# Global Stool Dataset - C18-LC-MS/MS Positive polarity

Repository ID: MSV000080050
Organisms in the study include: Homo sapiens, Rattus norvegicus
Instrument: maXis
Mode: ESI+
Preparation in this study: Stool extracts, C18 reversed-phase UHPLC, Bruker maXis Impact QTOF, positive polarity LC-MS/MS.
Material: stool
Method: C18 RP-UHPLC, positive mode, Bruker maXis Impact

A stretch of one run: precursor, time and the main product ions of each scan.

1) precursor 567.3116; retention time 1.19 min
64.0210: 7
126.0527: 13
129.1019: 8
136.0623: 7
138.0714: 7
141.0984: 7
150.0943: 8
156.0688: 7
159.0778: 8
159.9602: 8
160.0125: 8
166.0855: 7
167.1174: 7
169.1345: 27
171.1115: 12
177.0851: 14
187.1078: 8
195.1113: 20
197.0948: 7
197.1291: 21
199.1100: 20
223.1497: 7
227.1075: 8
232.1798: 6
237.0865: 7
256.1257: 7
268.0243: 10
274.1386: 58
275.1463: 12
318.1798: 7
326.9905: 7
371.1923: 100
372.1943: 40
373.1992: 8
374.2000: 8
567.3153: 8

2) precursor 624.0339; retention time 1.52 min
393.9689: 4
475.9918: 4
477.9892: 7
540.0052: 12
558.0178: 4
622.0292: 100

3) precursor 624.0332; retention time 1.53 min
393.9692: 3
455.9845: 4
475.9915: 3
477.9890: 6
540.0053: 15
558.0158: 5
622.0293: 100

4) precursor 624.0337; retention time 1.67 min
393.9701: 5
413.9768: 3
475.9922: 3
477.9894: 6
540.0044: 13
558.0151: 6
622.0293: 100
624.0344: 4

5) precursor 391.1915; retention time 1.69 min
116.0689: 17
120.0818: 11
127.0855: 12
128.1056: 10
129.1029: 10
149.0220: 13
150.0903: 10
157.1114: 13
159.0936: 10
164.1068: 17
167.0922: 11
170.0572: 11
187.0816: 11
193.0656: 10
194.1261: 15
199.1027: 11
210.1121: 9
212.1261: 25
213.1227: 10
216.1200: 11
229.1539: 17
230.1378: 100
231.1440: 19
242.1030: 9
248.1459: 14
307.1651: 64
308.1642: 17
309.1479: 11
309.1786: 18
311.1650: 10
329.1790: 15
331.1733: 12
337.1745: 13
345.2279: 11
355.1834: 55
373.1920: 15

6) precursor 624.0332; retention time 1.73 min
393.9711: 4
477.9896: 6
540.0046: 13
558.0150: 5
622.0286: 100

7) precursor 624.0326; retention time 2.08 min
393.9680: 3
475.9933: 4
477.9879: 6
540.0067: 13
558.0176: 5
622.0292: 100

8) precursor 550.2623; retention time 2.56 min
88.8930: 13
111.0486: 11
116.0718: 16
127.0867: 12
153.0698: 16
181.0625: 16
189.0769: 14
201.1168: 15
215.0996: 11
217.0708: 14
218.0591: 11
235.0816: 60
236.0858: 15
237.0865: 15
245.1160: 11
255.1179: 12
294.1240: 25
294.1647: 12
304.1025: 100
305.1064: 22
318.6586: 15
322.1128: 98
324.1142: 14
343.1788: 11
379.6622: 11
389.1957: 24
390.1936: 23
395.3600: 11
407.2044: 46
408.2103: 15
417.1872: 54
418.1883: 18
435.1999: 48
436.1989: 19
489.2176: 11
550.2607: 21

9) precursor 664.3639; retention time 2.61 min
58.9656: 7
97.0991: 8
120.0815: 10
126.0522: 9
133.0381: 7
167.1143: 12
169.1344: 12
177.0886: 11
187.1058: 10
195.1100: 11
196.1182: 8
197.1268: 17
199.1088: 8
230.1521: 9
236.1035: 8
239.1031: 12
274.1388: 48
275.1442: 8
287.1469: 7
294.1754: 12
295.1772: 9
296.1542: 8
297.1795: 7
314.1754: 10
328.1386: 7
370.7263: 8
371.1916: 100
372.1957: 19
373.1966: 12
378.1766: 7
391.2288: 16
461.1902: 7
502.2023: 7
567.3035: 8
662.2720: 7
664.3649: 89

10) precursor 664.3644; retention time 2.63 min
126.0545: 10
138.0537: 7
143.0769: 5
167.1183: 6
171.0778: 5
175.0892: 5
187.1071: 5
195.1106: 22
197.1259: 5
229.1880: 6
247.1030: 5
266.1841: 6
274.1365: 23
275.1404: 7
287.1049: 6
291.0977: 6
294.1794: 14
295.1830: 5
301.1378: 6
351.1289: 5
371.1910: 100
372.1908: 14
373.1937: 6
391.2329: 7
402.1434: 5
406.6964: 5
417.2342: 5
439.1640: 5
448.0814: 5
455.7295: 6
470.2609: 10
501.2982: 5
512.7021: 5
540.2288: 8
567.3029: 5
664.3666: 76

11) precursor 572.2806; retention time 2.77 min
110.0702: 62
118.0880: 22
120.0786: 31
132.1042: 23
138.0520: 23
156.0752: 100
158.0802: 22
166.0635: 23
186.1231: 20
187.0680: 21
197.1266: 24
201.1243: 28
215.1370: 23
217.0807: 26
217.1195: 21
227.0996: 26
229.1556: 25
230.1138: 62
234.1089: 24
243.1288: 32
245.1847: 29
247.1138: 28
256.1444: 21
263.1354: 30
270.1012: 25
312.1570: 23
314.1450: 23
339.2194: 20
342.1283: 25
357.1802: 20
373.1833: 33
407.1173: 20
416.1733: 23
468.2817: 20
481.2508: 20
572.2812: 22

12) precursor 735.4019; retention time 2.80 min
71.0627: 3
115.0876: 3
133.0564: 3
141.1002: 5
169.0985: 11
169.1324: 5
170.1064: 5
177.0884: 5
195.1108: 8
197.1256: 4
203.0912: 4
204.0835: 6
252.1278: 4
263.1094: 4
266.1499: 17
266.1858: 4
267.1552: 5
273.0231: 4
274.1380: 12
294.1814: 4
296.1590: 5
337.2214: 17
342.9161: 4
365.2184: 8
366.2220: 4
371.1910: 100
372.1953: 16
373.1992: 6
434.2687: 4
485.2403: 3
526.4576: 3
567.3209: 6
600.3553: 3
664.3640: 8
665.3629: 4
735.4062: 10

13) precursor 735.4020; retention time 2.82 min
126.0576: 4
141.1022: 7
169.0971: 17
195.1142: 4
266.1494: 8
266.1882: 5
274.1381: 9
294.1787: 7
337.2231: 9
365.2173: 21
366.2207: 3
371.1913: 100
372.1931: 18
462.2693: 4
544.2094: 3
664.3622: 6
665.3718: 3
735.3980: 15

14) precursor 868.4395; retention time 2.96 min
126.0557: 5
168.0665: 3
169.1339: 9
177.0850: 3
185.0845: 5
186.0797: 5
187.1084: 4
204.0854: 7
214.1172: 5
230.1127: 3
245.1807: 5
274.1420: 8
302.1395: 4
330.1611: 3
331.2709: 3
335.1969: 3
353.1761: 3
371.1921: 100
372.1972: 14
373.1922: 9
383.1870: 4
399.1870: 4
417.2015: 4
428.2315: 3
472.2602: 4
498.2545: 6
499.2564: 3
556.8246: 4
567.3134: 5
568.3195: 8
569.2430: 3
569.2952: 4
583.1945: 3
595.3002: 4
793.4224: 4
868.4370: 14

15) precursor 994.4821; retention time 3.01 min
212.1398: 4
260.0850: 4
266.1851: 3
274.1401: 5
294.1803: 26
295.1849: 4
331.1250: 4
371.1920: 100
372.1962: 17
428.1765: 4
624.2966: 18
625.3005: 7
664.3657: 30
665.3655: 16
666.3793: 4
994.4833: 18

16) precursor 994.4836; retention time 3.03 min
195.1126: 4
266.1837: 3
274.1396: 6
294.1805: 25
295.1825: 5
371.1919: 100
372.1931: 21
409.2089: 4
428.1788: 4
486.2190: 3
624.2962: 18
625.2995: 6
664.3651: 34
665.3679: 13
666.3675: 4
994.4797: 17

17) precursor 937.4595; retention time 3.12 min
126.0573: 4
143.0792: 4
147.9852: 6
185.8709: 4
186.0753: 7
189.0770: 5
204.0879: 8
212.1378: 10
217.1153: 7
244.0903: 6
294.1817: 22
295.1907: 8
312.1547: 5
314.1697: 100
314.2492: 5
315.1728: 18
342.1618: 4
384.0616: 4
385.1857: 5
400.1943: 5
401.1832: 7
416.1872: 5
428.1742: 5
428.2291: 4
456.6761: 4
506.7737: 4
572.3062: 5
607.3450: 42
608.3420: 13
612.1254: 5
624.2972: 23
625.3004: 12
646.7767: 4
654.3003: 4
790.8244: 4
937.4695: 17

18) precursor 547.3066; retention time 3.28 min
102.0521: 13
110.0700: 22
129.1029: 19
132.0992: 14
136.0741: 31
147.1087: 13
155.0782: 12
156.0749: 13
159.0767: 42
171.1131: 17
173.1285: 42
183.1118: 13
187.1419: 25
195.1141: 12
197.1251: 14
199.1830: 14
201.1226: 34
203.0674: 13
205.1136: 14
210.0895: 16
211.1455: 15
215.1379: 27
216.0976: 100
223.1111: 15
227.1725: 22
228.1287: 12
229.1536: 17
233.1526: 20
235.0982: 16
239.1368: 12
242.1147: 12
243.1336: 16
253.1344: 14
287.1720: 35
295.1019: 13
503.1722: 15

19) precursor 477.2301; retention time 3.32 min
103.0552: 1
110.0697: 2
119.0447: 1
129.1043: 2
130.0651: 1
136.0752: 2
143.1164: 1
145.0282: 4
149.0677: 1
155.0865: 1
169.0990: 2
169.1361: 1
177.0522: 4
179.1180: 1
187.1067: 2
187.1419: 1
188.0695: 1
188.1162: 1
201.1221: 2
205.0977: 2
221.0802: 17
222.0835: 2
222.1234: 1
223.0881: 1
223.1531: 2
229.1560: 1
230.1408: 1
232.0989: 1
243.1343: 1
279.1314: 1
296.1182: 1
306.1367: 1
320.1568: 1
387.1748: 1
417.1504: 1
477.2308: 100

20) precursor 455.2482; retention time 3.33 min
110.0723: 42
116.0701: 40
120.0797: 89
127.0363: 31
129.1012: 59
133.0896: 56
136.0759: 67
137.0738: 40
155.0701: 34
155.1202: 33
159.0779: 44
164.0734: 30
178.1337: 33
183.1143: 46
186.0916: 38
187.0717: 45
187.0961: 32
197.1294: 34
205.1315: 34
206.1182: 100
215.1383: 75
217.0950: 47
221.1224: 48
222.1123: 74
227.1019: 32
229.1530: 80
243.1334: 57
259.0969: 33
274.1212: 38
286.0706: 34
292.1125: 34
292.1384: 30
299.1221: 35
302.1157: 35
340.1573: 31
455.2505: 60

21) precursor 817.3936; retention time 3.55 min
157.0996: 4
171.0763: 5
185.0919: 10
185.1301: 5
187.0692: 10
201.1219: 19
213.0864: 24
214.0904: 6
229.1172: 13
230.1177: 8
279.1344: 8
284.1233: 21
285.1248: 11
298.1407: 13
298.1775: 8
314.1347: 4
342.1444: 7
371.1923: 5
381.1799: 5
383.1884: 5
385.1720: 4
399.1843: 19
400.1961: 8
401.2021: 100
402.2046: 15
403.2051: 9
425.2260: 4
440.2480: 15
441.2457: 6
487.2456: 5
496.2321: 4
502.2475: 11
553.2622: 8
682.3096: 4
799.3849: 5
817.3942: 14

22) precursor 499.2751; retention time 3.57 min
98.0553: 32
99.0457: 82
110.0697: 45
111.0427: 67
120.0826: 32
129.1039: 54
133.0850: 83
134.0938: 51
136.0734: 76
143.1169: 40
149.0674: 36
155.0700: 56
164.0682: 28
171.1114: 28
173.0782: 64
177.1106: 32
199.0991: 35
200.1376: 43
215.1391: 100
217.1013: 40
219.0434: 29
219.1464: 34
229.1254: 39
233.1463: 30
243.1321: 29
244.1244: 30
245.1822: 41
255.1158: 30
257.1182: 40
274.1399: 29
285.0210: 45
300.1520: 29
318.2296: 30
323.6779: 32
371.1939: 29
497.2322: 52

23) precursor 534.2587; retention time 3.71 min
110.0734: 6
129.1027: 17
141.1012: 11
142.0848: 6
143.1163: 9
148.0031: 6
150.0582: 20
156.1030: 7
159.0742: 6
181.1021: 6
183.1082: 7
185.1639: 7
187.1090: 27
187.1439: 19
201.1226: 100
202.1275: 13
205.0991: 6
207.0796: 16
215.1034: 11
215.1368: 14
221.1264: 6
225.0734: 7
229.1167: 65
229.1561: 7
230.1202: 7
242.1157: 6
244.1297: 8
263.1341: 7
272.1235: 6
272.1609: 6
279.1415: 6
298.1729: 6
306.1465: 9
319.0836: 7
328.1909: 7
412.6671: 6

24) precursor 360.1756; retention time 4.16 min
99.0446: 35
100.0242: 22
118.0626: 26
120.0800: 34
121.0855: 31
136.0745: 34
141.0512: 28
144.0781: 25
156.0807: 24
166.0891: 47
180.1026: 34
189.0620: 27
193.1345: 25
199.1800: 53
202.1047: 24
206.0808: 33
207.0572: 41
215.1275: 23
233.0703: 44
234.0709: 37
245.1847: 37
251.0806: 31
277.0948: 29
282.1164: 28
284.1400: 32
298.1357: 23
303.1385: 30
314.1859: 30
316.2115: 29
332.1748: 26
347.1646: 45
349.1790: 25
357.1648: 28
357.6690: 35
358.1852: 26
360.1776: 100

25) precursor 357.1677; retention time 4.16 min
116.0687: 12
120.0792: 12
130.0650: 20
136.0766: 13
139.0480: 23
145.0151: 26
146.0979: 16
148.0586: 17
151.0748: 20
152.0649: 15
156.0790: 12
161.0650: 21
166.0526: 14
182.0657: 15
188.0726: 16
189.0436: 20
199.1786: 17
200.0706: 13
205.0552: 16
207.0533: 16
211.1192: 27
233.0697: 36
251.0830: 17
257.1330: 13
277.0952: 19
282.1221: 21
304.1298: 15
305.1401: 14
313.1454: 14
321.1181: 14
331.1783: 13
335.1522: 19
335.6526: 18
347.1629: 12
349.1745: 22
357.1675: 100

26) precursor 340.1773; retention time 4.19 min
110.0600: 53
120.0780: 53
126.0882: 59
127.0946: 40
133.0865: 67
136.0800: 73
146.0620: 38
146.0955: 37
149.0924: 38
158.0379: 43
158.1264: 36
159.0917: 37
166.0876: 50
172.8974: 37
187.1415: 37
190.0843: 39
192.0888: 51
194.1037: 39
195.1964: 36
199.0953: 38
203.0746: 38
209.1204: 44
215.0928: 36
226.1529: 37
233.0683: 55
249.1120: 36
265.0774: 54
265.1210: 39
277.0922: 64
300.8987: 36
311.1422: 37
315.6653: 48
317.1526: 39
325.1157: 41
332.1700: 36
337.6642: 100

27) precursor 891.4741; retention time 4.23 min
116.0718: 3
126.0591: 2
133.0825: 3
136.0742: 7
155.0703: 2
189.1180: 2
193.0747: 2
203.1027: 2
227.0976: 4
229.1508: 3
235.1270: 2
262.1163: 3
266.1888: 3
276.1311: 5
288.1648: 2
294.1315: 4
299.0772: 2
340.1953: 3
359.1662: 2
371.1954: 5
414.2471: 2
446.1541: 2
457.2606: 5
458.2621: 4
533.2472: 3
566.2344: 3
616.7719: 4
683.2926: 4
701.3298: 2
732.8437: 2
755.3971: 2
760.2895: 2
828.0903: 2
855.3389: 3
889.4775: 2
891.4763: 100

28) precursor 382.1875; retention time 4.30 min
98.0591: 41
103.0546: 48
110.0707: 54
120.0798: 100
129.0695: 50
132.0825: 58
133.0861: 45
136.0750: 49
138.0736: 44
143.1194: 58
147.0677: 41
163.0952: 38
166.0847: 58
176.1153: 58
177.1043: 64
182.0682: 42
191.1194: 42
197.0752: 61
207.1183: 57
209.0986: 39
214.0594: 42
221.1320: 53
240.0905: 46
254.0932: 57
276.1354: 53
282.1630: 42
298.1771: 44
313.2017: 43
347.1286: 40
347.1677: 45
349.1820: 45
356.2175: 39
357.6650: 46
364.1305: 45
366.2044: 40
382.1901: 84

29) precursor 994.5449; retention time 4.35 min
126.0539: 3
195.1110: 5
227.1754: 4
324.2277: 5
371.1917: 5
379.1962: 4
411.1864: 3
443.1721: 3
508.2421: 7
574.2737: 4
596.3100: 3
637.2853: 5
671.3234: 19
672.3243: 10
734.4031: 4
768.3760: 100
769.3784: 45
770.3813: 14
771.3973: 5
951.4675: 3
994.5405: 24

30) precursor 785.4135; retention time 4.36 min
111.0448: 1
114.0938: 1
120.0804: 1
133.0867: 2
136.0739: 1
152.0680: 1
176.1006: 1
177.1079: 1
179.1246: 1
212.0986: 1
228.1269: 1
229.1171: 1
229.1526: 1
233.1610: 1
250.0938: 1
254.0933: 1
303.1618: 1
304.1066: 1
392.1922: 1
405.1743: 1
440.2599: 1
453.2079: 1
462.2090: 1
497.2473: 1
672.0364: 1
680.7990: 1
686.8337: 1
782.3694: 1
783.8495: 1
785.4138: 100

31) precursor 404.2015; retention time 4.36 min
110.0738: 7
116.0705: 6
120.0804: 9
132.0798: 5
133.0850: 8
144.0819: 5
154.0500: 5
158.0893: 5
159.0915: 6
177.1078: 10
180.1042: 6
191.0801: 5
204.0855: 7
206.0871: 6
207.1143: 7
219.0492: 5
230.1123: 5
239.1029: 6
251.0772: 6
260.1202: 5
286.1229: 6
303.1388: 9
305.1544: 7
306.1568: 5
316.1724: 5
321.1273: 6
331.1734: 6
347.1663: 12
349.1825: 8
375.2004: 8
380.1891: 6
391.1930: 7
393.2043: 11
401.6969: 9
402.2585: 5
404.2014: 100

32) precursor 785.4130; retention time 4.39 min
125.0711: 1
126.0527: 1
129.1012: 1
130.0832: 1
134.0909: 1
155.0674: 1
156.0811: 1
171.1107: 1
179.1179: 1
180.0502: 1
181.1021: 1
187.1105: 1
203.1018: 1
203.1373: 1
204.0916: 1
206.0259: 1
210.0972: 1
226.1766: 1
228.1779: 1
229.1485: 1
231.0769: 1
258.1077: 1
301.1536: 1
312.1947: 1
314.1558: 1
324.1443: 1
331.1768: 1
371.0551: 1
489.2263: 1
520.2806: 1
528.2696: 1
570.2062: 1
587.6818: 1
610.1991: 1
674.6981: 1
785.4130: 100

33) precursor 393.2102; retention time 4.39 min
99.0437: 69
120.0816: 41
124.0765: 39
133.0837: 58
136.0738: 42
157.1071: 39
166.0864: 68
167.0639: 34
171.0866: 34
180.1038: 100
190.0965: 32
191.0758: 44
196.0803: 37
200.0895: 40
205.1301: 44
212.1081: 33
242.0822: 37
249.1203: 52
251.1489: 40
261.1290: 52
264.1140: 33
271.1206: 62
287.1482: 62
291.0603: 32
292.0921: 44
295.1610: 35
303.1416: 93
305.1596: 65
331.1434: 50
331.1715: 34
333.1875: 43
349.1838: 59
375.2053: 67
376.2057: 33
391.1942: 50
393.2071: 58

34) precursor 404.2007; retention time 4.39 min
99.0463: 12
110.0683: 16
120.0798: 34
130.0500: 17
133.0861: 16
151.0354: 12
155.0648: 13
158.0902: 12
173.1299: 29
174.0647: 17
180.1023: 17
181.0875: 16
183.0780: 12
192.0997: 23
195.0157: 13
201.1204: 26
219.1352: 17
226.1198: 13
233.0734: 20
244.1374: 14
245.1464: 12
256.1403: 14
261.0972: 16
262.1954: 12
264.1011: 12
292.1732: 12
342.1912: 12
342.8239: 12
349.1854: 22
357.2187: 18
371.1662: 13
375.1962: 18
391.1890: 18
393.2093: 15
402.1947: 15
404.2014: 100

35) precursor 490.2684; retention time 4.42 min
99.0445: 35
110.0711: 69
120.0806: 62
121.0861: 41
129.1038: 41
130.0834: 35
133.0879: 36
136.0749: 35
139.0495: 34
155.0706: 61
156.0754: 34
173.0811: 55
177.1120: 62
178.0857: 34
180.1015: 36
181.0994: 36
186.1243: 58
187.1073: 36
195.1281: 36
199.0959: 52
199.1446: 34
201.1191: 36
217.1024: 88
229.1541: 50
237.1267: 43
243.1210: 44
243.1391: 53
261.1327: 73
287.1511: 54
349.1829: 97
350.1882: 49
393.2109: 100
433.2074: 56
437.2331: 43
459.2147: 53
477.2231: 46

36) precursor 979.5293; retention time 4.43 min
133.0855: 3
142.0872: 1
155.0706: 3
180.0990: 2
186.0803: 1
199.1003: 1
208.0798: 1
239.1647: 2
243.1215: 1
274.0950: 2
279.1280: 3
287.1468: 3
313.1405: 2
350.1465: 2
371.1909: 5
371.2222: 2
372.1923: 2
377.2045: 2
391.1072: 1
418.2136: 2
428.2425: 2
468.2133: 2
498.3212: 1
570.6531: 1
612.2604: 2
633.6857: 2
675.8197: 1
683.3029: 2
743.2611: 1
835.5266: 1
839.4900: 1
940.3676: 1
958.3121: 2
959.5661: 2
977.6234: 2
979.5297: 100

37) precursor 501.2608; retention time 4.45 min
111.0420: 9
120.0804: 20
129.1002: 7
133.0878: 13
136.0765: 15
155.0710: 13
157.0929: 10
161.0659: 8
166.0909: 8
189.0480: 11
199.0961: 15
201.1231: 17
205.0942: 8
217.1040: 14
229.1180: 9
229.1549: 12
230.1160: 10
261.1262: 9
287.1435: 8
305.1538: 14
331.1751: 8
349.1816: 8
389.1839: 8
393.2107: 13
402.1981: 8
437.2313: 11
476.2354: 14
477.2403: 8
477.7453: 8
481.2630: 10
498.2004: 8
498.2500: 61
498.7526: 56
499.2549: 29
499.7561: 9
501.2596: 100

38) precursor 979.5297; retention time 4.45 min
136.0794: 2
155.0709: 3
171.1169: 2
204.0833: 5
205.1056: 2
215.1372: 2
258.1495: 2
266.1862: 2
269.1125: 2
287.1480: 2
303.1647: 2
308.1552: 2
314.1790: 2
319.0813: 2
357.1703: 2
371.1887: 3
372.1476: 2
373.1663: 3
376.1925: 2
390.1408: 2
417.1612: 2
420.2375: 3
444.1856: 2
445.2167: 2
452.2585: 3
537.3087: 2
584.7323: 2
591.3179: 2
627.7453: 2
664.3697: 2
692.1846: 2
889.2283: 2
931.6409: 2
960.7874: 2
976.4748: 2
979.5292: 100

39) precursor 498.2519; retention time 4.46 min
110.0699: 12
111.0447: 7
120.0801: 16
131.0736: 7
133.0859: 20
134.0972: 6
136.0776: 7
143.1170: 6
171.1117: 8
173.0766: 9
175.1129: 7
177.1082: 6
180.1026: 17
187.1070: 6
189.0422: 11
195.1133: 6
207.0528: 8
229.1556: 9
233.0656: 9
239.1750: 6
243.1237: 15
251.0823: 7
251.1179: 7
261.1269: 8
269.0734: 6
277.0934: 11
305.1575: 14
321.1179: 7
349.1841: 13
393.2086: 10
400.1810: 6
411.1860: 8
437.2328: 15
476.2345: 15
476.7362: 10
498.2505: 100

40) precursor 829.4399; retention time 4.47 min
113.0602: 1
129.0539: 1
130.0630: 1
133.0872: 1
155.0663: 2
166.0867: 1
177.1118: 1
179.1154: 1
180.1038: 1
203.0987: 1
204.1190: 1
216.1447: 1
229.1514: 1
252.1077: 1
268.1649: 1
276.1589: 1
283.1426: 1
285.1261: 1
297.1042: 1
301.1471: 1
303.1667: 1
317.1314: 1
359.1132: 1
399.1438: 1
448.6710: 1
472.2737: 1
518.2613: 1
575.1928: 1
582.2595: 1
582.7152: 1
587.2504: 1
626.3565: 1
681.3445: 1
706.2846: 1
823.0081: 1
829.4408: 100
